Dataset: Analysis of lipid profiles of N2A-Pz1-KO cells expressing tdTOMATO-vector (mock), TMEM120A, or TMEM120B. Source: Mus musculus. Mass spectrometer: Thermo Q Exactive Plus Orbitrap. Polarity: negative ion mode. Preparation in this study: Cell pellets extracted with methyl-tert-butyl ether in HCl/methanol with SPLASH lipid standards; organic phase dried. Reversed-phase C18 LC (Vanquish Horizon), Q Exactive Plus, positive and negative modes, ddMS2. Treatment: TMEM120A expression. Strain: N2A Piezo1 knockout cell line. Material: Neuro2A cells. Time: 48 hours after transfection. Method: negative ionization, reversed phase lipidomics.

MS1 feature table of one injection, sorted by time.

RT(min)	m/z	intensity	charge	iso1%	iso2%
14.65	747.5590	2.3e5	1	48	-
14.65	840.6137	1.9e5	-	-	-
14.65	876.7177	1.4e5	-	-	-
14.65	317.2503	1.2e5	-	-	-
14.65	669.5783	1.0e5	-	-	-
14.65	825.6225	7.4e4	-	-	-
14.65	957.7199	5.9e4	-	-	-
14.65	851.6627	5.9e4	-	-	-
14.66	682.5278	3.1e5	1	45	-
14.66	927.6098	2.8e5	1	49	-
14.66	766.5720	1.1e5	-	-	-
14.66	914.6874	9.2e4	-	-	-
14.66	763.6115	8.0e4	-	-	-
14.66	722.5630	7.8e4	-	-	-
14.66	864.6563	6.8e4	-	-	-
14.66	523.4516	6.5e4	-	-	-
14.66	745.6125	6.4e4	-	-	-
14.66	1045.6055	6.0e4	-	-	-
14.67	652.6077	1.8e5	-	-	-
14.67	691.5533	1.3e5	-	-	-
14.67	1127.5980	1.3e5	1	62	-
14.67	717.7134	1.2e5	1	63	-
14.67	695.5957	1.2e5	1	45	-
14.67	863.6877	9.8e4	-	-	-
14.67	788.6147	7.5e4	-	-	-
14.67	427.0536	6.9e4	-	-	-
14.67	668.5749	6.1e4	-	-	-
14.67	885.5522	5.0e4	-	-	-
14.67	253.1445	4.9e4	-	-	-
14.68	1030.5784	3.5e5	-	-	-
14.68	970.7598	1.9e5	-	-	-
14.68	565.5201	1.7e5	1	53	-
14.68	836.6353	1.2e5	-	-	-
14.68	654.5779	1.0e5	1	40	-
14.68	628.5667	5.6e4	-	-	-
14.68	675.4982	5.3e4	-	-	-
14.68	582.5660	4.8e4	-	-	-
14.68	849.6647	2.1e5	1	44	-
14.68	250.9760	2.0e5	-	-	-
14.68	508.5176	1.3e5	-	-	-
14.68	841.6169	1.1e5	-	-	-
14.68	612.5292	6.8e4	-	-	-
14.68	694.6272	6.7e4	-	-	-
14.68	1003.5604	5.7e4	-	-	-
14.69	1043.5985	3.7e5	1	51	-
14.69	1046.5729	9.8e4	1	50	-
14.69	932.7208	9.5e4	-	-	-
14.69	639.6043	8.0e4	-	-	-
14.70	598.5525	3.7e5	1	43	-
14.70	596.5633	3.4e5	1	51	-
14.70	657.5936	1.6e5	1	53	-
14.70	824.6195	1.4e5	-	-	-
14.70	435.4206	1.3e5	-	-	-
14.70	685.4646	1.2e5	-	-	-
14.70	581.5622	1.2e5	-	-	-
14.70	742.6566	9.3e4	1	53	-
14.70	971.7658	7.6e4	-	-	-
14.70	915.6912	6.0e4	-	-	-
14.71	877.6751	3.8e5	1	29	-
14.71	886.6933	3.7e5	1	65	-
14.71	507.5143	3.5e5	-	-	-
14.71	969.7566	2.8e5	-	-	-
14.71	955.7134	2.7e5	1	64	-
14.71	611.5258	1.7e5	-	-	-
14.71	1031.5815	1.6e5	-	-	-
14.71	996.7748	1.1e5	-	-	-
14.71	910.6926	9.0e4	1	58	-
14.71	866.6301	7.9e4	-	-	-
14.71	681.5051	7.7e4	-	-	-
14.71	492.8886	6.3e4	-	-	-
14.71	1089.6212	6.2e4	-	-	-
14.72	667.5515	3.0e5	1	43	-
14.72	657.5786	2.1e5	-	-	-
14.72	936.7283	1.8e5	1	45	-
14.72	571.5338	1.3e5	1	44	-
14.72	899.7247	1.1e5	1	61	-
14.72	499.4517	6.1e4	-	-	-
14.72	647.4655	5.8e4	-	-	-
14.72	289.0309	5.2e4	-	-	-
14.73	742.6344	2.4e5	-	-	-
14.73	658.5712	1.7e5	-	-	-
14.73	698.4722	1.1e5	-	-	-
14.73	429.0505	1.0e5	-	-	-
14.73	965.7085	8.7e4	-	-	-
14.73	685.9664	8.3e4	-	-	-
14.73	620.5990	7.8e4	-	-	-
14.73	821.6116	7.1e4	-	-	-
14.73	712.6471	6.0e4	-	-	-
14.73	211.1340	5.1e4	-	-	-
14.74	995.7717	1.8e5	-	-	-
14.74	935.7240	1.8e5	-	-	-
14.74	880.6839	1.3e5	-	-	-
14.74	432.8676	9.6e4	-	-	-
14.74	621.4738	8.5e4	-	-	-
14.74	598.5867	8.1e4	-	-	-
14.74	622.5782	7.4e4	-	-	-
14.74	1013.7817	5.0e4	-	-	-
14.75	684.6001	3.4e5	1	36	-
14.75	621.5936	2.8e5	1	52	-
14.75	984.6922	1.9e5	1	56	-
14.75	905.6975	1.3e5	-	-	-
14.75	888.0979	7.7e4	2	129	-
14.75	565.4392	5.9e4	-	-	-
14.75	657.5473	1.6e5	1	46	-
14.75	743.6389	1.4e5	-	-	-
14.75	878.6442	1.1e5	1	87	-
14.75	786.6302	9.7e4	-	-	-
14.75	659.5757	7.9e4	-	-	-
14.75	524.4680	7.3e4	-	-	-
14.75	962.7468	6.8e4	-	-	-
14.75	1039.7967	6.4e4	-	-	-
14.76	718.5853	9.5e4	-	-	-
14.76	509.4936	6.4e4	-	-	-
14.76	620.5893	5.0e4	-	-	-
14.76	624.9193	4.7e4	-	-	-
14.77	964.7050	1.4e5	-	-	-
14.77	990.8157	1.2e5	1	64	-
14.77	698.5637	9.4e4	-	-	-
14.77	772.6248	8.6e4	-	-	-
14.77	647.6175	7.6e4	-	-	-
14.77	848.6784	5.1e4	-	-	-
14.78	699.5600	2.7e5	1	42	-
14.78	749.5912	1.4e5	-	-	-
14.78	691.5661	8.6e4	-	-	-
14.78	881.6869	8.0e4	-	-	-
14.78	687.5578	6.9e4	-	-	-
14.78	777.6276	6.8e4	-	-	-
14.78	882.6235	6.3e4	-	-	-
14.78	325.3110	4.9e4	-	-	-
14.79	711.5787	2.0e5	-	-	-
14.79	468.2470	5.6e4	-	-	-
14.80	851.6400	3.7e5	1	31	-
14.80	684.5886	2.4e5	1	55	-
14.80	646.6156	1.5e5	-	-	-
14.80	702.5341	8.5e4	-	-	-
14.80	778.5673	7.4e4	-	-	-
14.80	505.4234	6.7e4	-	-	-
14.80	634.5076	5.5e4	-	-	-
14.80	810.6401	4.9e4	-	-	-
14.81	826.6346	3.3e5	-	-	-
14.81	631.5075	3.2e5	1	50	-
14.81	755.6065	2.9e5	1	51	-
14.81	717.5680	2.5e5	1	37	-
14.81	708.5439	1.7e5	1	43	-
14.81	952.7062	1.4e5	-	-	-
14.81	664.6244	1.2e5	-	-	-
14.81	806.6001	1.2e5	1	66	-
14.81	732.6516	1.0e5	-	-	-
14.81	698.9739	9.0e4	-	-	-
14.81	749.5755	8.9e4	-	-	-
14.81	531.4390	6.5e4	-	-	-
14.81	905.6631	2.0e5	-	-	-
14.81	451.4428	1.2e5	-	-	-
14.81	802.6263	1.1e5	-	-	-
14.81	1010.7072	1.0e5	1	60	-
14.81	990.7202	9.2e4	-	-	-
14.81	752.6799	7.7e4	-	-	-
14.81	525.4672	6.8e4	-	-	-
14.81	989.6446	5.9e4	-	-	-
14.82	681.5255	1.8e5	-	-	-
14.82	694.5721	1.4e5	-	-	-
14.82	726.6623	1.3e5	-	-	-
14.82	711.4793	9.7e4	-	-	-
14.82	887.7246	8.2e4	-	-	-
14.82	735.6073	7.7e4	-	-	-
14.82	874.6935	6.6e4	-	-	-
14.82	610.5782	6.1e4	-	-	-
14.82	835.6200	5.3e4	-	-	-
14.83	685.5466	1.2e5	-	-	-
14.83	767.5860	1.1e5	1	58	-
14.83	931.6783	9.5e4	-	-	-
14.83	640.6330	8.1e4	-	-	-
14.83	789.7725	7.4e4	-	-	-
14.84	633.5037	1.1e5	-	-	-
14.84	646.6055	9.8e4	-	-	-
14.84	765.6273	9.3e4	-	-	-
14.84	783.5950	6.2e4	-	-	-
14.85	743.5836	3.3e5	1	47	-
14.85	699.4801	3.2e5	-	-	-
14.85	658.5262	3.0e5	1	21	36
14.85	725.5747	2.9e5	1	50	-
14.85	712.5821	1.1e5	-	-	-
14.85	953.7103	9.8e4	-	-	-
14.85	728.5487	8.4e4	-	-	-
14.85	904.6601	7.6e4	-	-	-
14.85	647.6073	7.5e4	-	-	-
14.85	1047.5850	6.9e4	-	-	-
14.85	978.7204	6.8e4	-	-	-
14.86	657.5590	2.9e5	-	-	-
14.86	693.5690	2.4e5	-	-	-
14.86	827.6381	2.0e5	-	-	-
14.86	519.5143	1.8e5	1	41	-
14.86	639.6296	1.6e5	-	-	-
14.86	589.4967	8.5e4	-	-	-
14.86	690.6418	7.8e4	-	-	-
14.86	686.4713	7.5e4	-	-	-
14.86	727.6657	6.7e4	-	-	-
14.86	353.3422	5.1e4	-	-	-
14.87	1074.6064	2.5e5	1	54	-
14.87	697.6112	2.2e5	-	-	-
14.87	670.5906	1.2e5	-	-	-
14.87	239.1289	1.1e5	-	-	-
14.87	700.3254	9.3e4	-	-	-
14.87	615.5129	8.7e4	-	-	-
14.87	1159.6066	7.9e4	-	-	-
14.87	613.5417	6.9e4	-	-	-
14.87	595.5418	5.3e4	-	-	-
14.87	716.3196	4.7e4	-	-	-
14.87	1032.5944	1.3e5	1	57	-
14.87	724.5777	8.3e4	-	-	-
14.87	727.6096	7.9e4	-	-	-
14.87	1133.6459	5.3e4	-	-	-
14.88	958.6176	2.1e5	1	68	-
14.88	534.5330	1.7e5	-	-	-
14.88	659.5182	1.4e5	-	-	-
14.88	864.7003	1.3e5	-	-	-
14.88	476.4552	8.2e4	-	-	-
14.88	776.6164	6.7e4	-	-	-
14.88	944.6977	6.4e4	-	-	-
14.88	733.6553	6.0e4	-	-	-
14.89	997.7873	3.5e5	1	69	27
14.89	312.2907	2.7e5	-	-	-
14.89	995.6146	1.2e5	1	58	-
14.89	711.9815	8.4e4	-	-	-
14.89	1041.6196	7.5e4	-	-	-
14.89	719.5854	7.4e4	-	-	-
14.89	412.2856	6.3e4	-	-	-
14.89	724.6466	6.0e4	-	-	-
14.89	868.6448	5.7e4	-	-	-
14.89	796.2627	5.5e4	-	-	-
14.89	756.6536	5.4e4	-	-	-
14.90	712.4873	3.0e5	-	-	-
14.90	760.6261	2.6e5	1	54	17
14.90	1117.6514	2.2e5	1	52	21
14.90	684.5772	8.2e4	-	-	-
14.90	924.7086	7.1e4	-	-	-
14.90	671.5941	6.8e4	-	-	-
14.90	293.1759	6.2e4	-	-	-
14.90	686.5398	5.7e4	-	-	-
14.90	1127.5663	5.2e4	-	-	-
14.90	753.5664	4.9e4	-	-	-
14.91	533.5297	3.9e5	-	-	-
14.91	684.5434	3.5e5	-	-	-
14.91	475.4518	2.3e5	-	-	-
14.91	760.3477	1.6e5	1	34	-
14.91	1158.6032	1.6e5	-	-	-
14.91	954.7211	1.4e5	-	-	-
14.91	1023.8018	1.3e5	1	59	-
14.91	1155.5962	9.9e4	1	81	-
14.91	682.6378	8.4e4	-	-	-
14.91	710.5936	7.6e4	-	-	-
14.91	721.6551	7.2e4	-	-	-
14.91	891.6844	6.4e4	-	-	-
14.91	683.6409	6.3e4	-	-	-
14.91	580.5672	6.0e4	-	-	-
14.91	686.9737	6.0e4	-	-	-
14.91	950.7257	5.7e4	-	-	-
14.91	943.7240	5.6e4	-	-	-
14.91	849.6016	5.3e4	-	-	-
14.91	318.9045	5.1e4	-	-	-
14.91	958.6537	4.8e4	-	-	-
14.92	710.5586	1.4e5	1	55	-
14.92	769.6014	1.4e5	-	-	-
14.92	759.7623	1.1e5	-	-	-
14.92	698.6150	9.7e4	-	-	-
14.92	667.6353	9.0e4	-	-	-
14.92	713.5734	7.8e4	-	-	-
14.92	842.5953	5.8e4	-	-	-
14.92	928.6284	5.3e4	-	-	-
14.93	699.9818	2.8e5	-	-	-
14.93	683.5406	2.0e5	-	-	-
14.93	916.7037	1.8e5	1	57	-
14.93	597.5570	1.5e5	-	-	-
14.93	570.5386	1.1e5	-	-	-
14.93	656.5982	1.0e5	-	-	-
14.93	689.5737	9.6e4	1	50	-
14.93	505.4985	7.1e4	-	-	-
14.93	865.6686	7.1e4	-	-	-
14.93	970.7127	7.1e4	-	-	-
14.93	724.4872	6.5e4	-	-	-
14.93	776.3426	5.9e4	-	-	-
14.94	1031.5909	2.1e5	-	-	-
14.94	522.5333	1.7e5	-	-	-
14.94	720.6516	1.7e5	-	-	-
14.94	914.7243	1.4e5	-	-	-
14.94	812.6556	1.2e5	1	54	-
14.94	820.6080	8.2e4	-	-	-
14.94	876.6517	8.1e4	-	-	-
14.94	901.7404	7.6e4	-	-	-
14.94	942.7210	6.5e4	-	-	-
14.94	611.6002	6.2e4	-	-	-
14.94	438.4395	6.1e4	-	-	-
14.94	600.3302	5.2e4	-	-	-
14.94	727.5685	5.0e4	-	-	-
14.94	712.9890	2.3e5	-	-	-
14.94	723.5717	8.9e4	-	-	-
14.94	211.1339	6.3e4	-	-	-
14.94	1042.6217	5.1e4	-	-	-
14.95	628.5905	1.2e5	-	-	-
14.95	700.9895	1.1e5	-	-	-
14.95	602.5652	7.8e4	-	-	-
14.95	598.5612	7.5e4	-	-	-
14.95	986.7078	7.2e4	-	-	-
14.95	752.5957	5.9e4	-	-	-
14.95	760.7656	5.8e4	-	-	-
14.96	437.4362	1.9e5	-	-	-
14.96	725.4951	1.5e5	-	-	-
14.96	213.1860	1.3e5	-	-	-
14.96	669.5673	9.7e4	-	-	-
14.96	853.6557	9.2e4	-	-	-
14.96	353.3423	5.3e4	-	-	-
14.97	709.5907	3.5e5	-	-	-
14.97	639.5567	3.1e5	1	35	-
14.97	596.5904	1.4e5	-	-	-
14.97	501.4674	1.0e5	-	-	-
14.97	770.6042	7.9e4	-	-	-
14.97	714.6348	7.2e4	-	-	-
14.97	313.2940	6.6e4	-	-	-
14.97	831.8189	6.1e4	-	-	-
14.97	627.6221	6.0e4	-	-	-
14.97	464.4551	5.8e4	-	-	-
14.97	299.2591	4.7e4	-	-	-
14.98	428.8736	2.3e5	-	-	-
14.98	695.5845	1.4e5	1	57	-
14.98	751.5932	1.1e5	-	-	-
14.98	832.8223	5.3e4	-	-	-
14.98	904.8727	5.1e4	-	-	-
14.99	713.4948	3.3e5	-	-	-
14.99	915.7278	9.7e4	-	-	-
14.99	847.8636	8.3e4	1	84	-
14.99	780.5832	7.1e4	-	-	-
14.99	740.6779	5.3e4	-	-	-
15.00	549.5610	2.9e5	1	43	-
15.00	1012.7229	2.1e5	1	57	-
15.00	906.7100	1.9e5	1	21	-
15.00	648.6311	1.6e5	1	55	-
15.00	463.4518	1.5e5	-	-	-
15.00	625.5964	1.1e5	-	-	-
15.00	819.8304	1.1e5	1	84	-
15.00	698.9739	8.0e4	-	-	-
15.00	666.6399	5.9e4	-	-	-
15.00	935.6991	5.1e4	-	-	-
15.00	547.5454	5.0e4	-	-	-
15.00	733.5996	2.3e5	1	57	-
15.00	907.6783	1.5e5	-	-	-
15.00	852.6532	1.4e5	-	-	-
15.00	808.6151	1.3e5	1	67	-
15.00	519.3477	8.8e4	-	-	-
15.00	465.0088	8.4e4	-	-	-
15.00	309.2798	5.7e4	-	-	-
15.00	523.0204	5.6e4	-	-	-
15.00	1148.8414	4.8e4	-	-	-
15.01	650.6090	3.8e5	1	45	-
15.01	743.6417	2.9e5	1	52	-
15.01	257.2398	1.3e5	-	-	-
15.01	665.5721	9.5e4	-	-	-
15.01	790.6560	8.0e4	1	80	-
15.01	431.0477	7.7e4	-	-	-
15.01	1136.3380	5.0e4	-	-	-
15.02	880.6604	6.5e4	-	-	-
15.02	527.4829	6.4e4	-	-	-
15.02	1149.8495	6.1e4	2	72	-
15.03	771.6726	2.9e5	1	32	-
15.03	992.7359	1.9e5	-	-	-
15.03	700.4855	1.6e5	-	-	-
15.03	1129.5937	9.8e4	-	-	-
15.03	297.2797	7.1e4	-	-	-
15.03	649.6248	5.2e4	-	-	-
15.03	417.2106	5.2e4	-	-	-
15.03	253.1446	5.0e4	-	-	-
15.03	994.7427	4.7e4	-	-	-
15.03	624.1075	4.7e4	-	-	-
15.04	725.9967	1.3e5	-	-	-
15.04	721.5994	7.9e4	-	-	-
15.04	966.7205	7.6e4	-	-	-
15.04	313.0783	6.4e4	-	-	-
15.04	651.9121	5.6e4	-	-	-
15.04	727.5907	5.2e4	-	-	-
15.04	696.6532	4.8e4	-	-	-
15.04	791.5659	4.7e4	-	-	-
15.05	689.5504	8.0e4	-	-	-
15.05	854.6680	7.8e4	1	79	-
15.05	740.6131	7.6e4	-	-	-
15.05	443.0663	7.6e4	-	-	-
15.05	477.0274	5.1e4	-	-	-
15.06	734.6673	2.6e5	1	56	-
15.06	676.6264	1.5e5	1	55	-
15.06	1025.8172	1.3e5	1	70	-
15.06	685.5914	1.3e5	-	-	-
15.06	993.7391	1.1e5	-	-	-
15.06	908.6761	7.4e4	-	-	-
15.07	713.9969	2.7e5	-	-	-
15.07	933.6933	2.1e5	1	56	-
15.07	726.5028	2.0e5	-	-	-
15.07	241.0198	1.8e5	-	-	-
15.07	490.8917	1.5e5	-	-	-
15.07	648.6199	1.1e5	-	-	-
15.07	715.5994	8.8e4	-	-	-
15.07	754.6957	8.4e4	1	60	-
15.07	745.5991	8.4e4	-	-	-
